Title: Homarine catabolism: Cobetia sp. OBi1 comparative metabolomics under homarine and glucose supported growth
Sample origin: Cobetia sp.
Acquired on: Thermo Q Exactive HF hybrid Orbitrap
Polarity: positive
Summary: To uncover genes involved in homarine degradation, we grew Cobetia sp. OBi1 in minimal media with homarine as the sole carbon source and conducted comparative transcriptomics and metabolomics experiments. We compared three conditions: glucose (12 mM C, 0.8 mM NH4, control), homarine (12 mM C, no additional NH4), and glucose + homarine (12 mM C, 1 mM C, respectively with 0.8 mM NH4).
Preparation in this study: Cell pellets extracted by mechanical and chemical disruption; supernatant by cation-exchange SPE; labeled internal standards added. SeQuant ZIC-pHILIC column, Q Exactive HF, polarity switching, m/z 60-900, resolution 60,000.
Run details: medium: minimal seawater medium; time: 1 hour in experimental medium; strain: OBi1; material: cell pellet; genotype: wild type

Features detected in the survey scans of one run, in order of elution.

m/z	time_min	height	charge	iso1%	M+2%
116.127	10.03	1.1e4	-	-	-
158.081	10.03	9.8e3	-	-	-
230.917	10.03	9.3e3	-	-	-
320.182	10.03	9.2e3	-	-	-
131.162	10.03	8.7e3	-	-	-
294.033	10.03	8.1e3	-	-	-
139.075	10.03	8.1e3	-	-	-
152.949	10.03	7.5e3	-	-	-
180.003	10.05	1.8e4	-	-	-
305.070	10.05	1.1e4	-	-	-
182.048	10.05	1.1e4	-	-	-
206.103	10.05	1.1e4	-	-	-
122.081	10.05	1.1e4	-	-	-
180.062	10.05	9.8e3	-	-	-
266.100	10.05	7.4e3	-	-	-
335.978	10.06	1.9e4	-	-	-
478.865	10.06	1.2e4	-	-	-
142.048	10.06	1.0e4	-	-	-
212.212	10.06	8.9e3	-	-	-
275.124	10.08	2.2e4	-	-	-
297.106	10.08	1.1e4	-	-	-
375.117	10.08	9.9e3	-	-	-
456.884	10.08	8.8e3	-	-	-
125.038	10.10	2.6e4	-	-	-
196.108	10.10	2.6e4	-	-	-
382.130	10.10	1.8e4	-	-	-
247.166	10.10	1.8e4	-	-	-
275.074	10.10	1.6e4	-	-	-
144.102	10.10	9.5e3	-	-	-
249.106	10.10	9.4e3	-	-	-
136.112	10.10	7.4e3	-	-	-
182.067	10.12	2.9e4	-	-	-
536.166	10.12	8.9e3	-	-	-
315.051	10.12	7.4e3	-	-	-
147.074	10.15	3.5e4	-	-	-
106.053	10.15	2.5e4	-	-	-
129.041	10.15	2.3e4	-	-	-
171.074	10.15	1.5e4	-	-	-
168.003	10.15	8.1e3	-	-	-
115.076	10.15	7.9e3	-	-	-
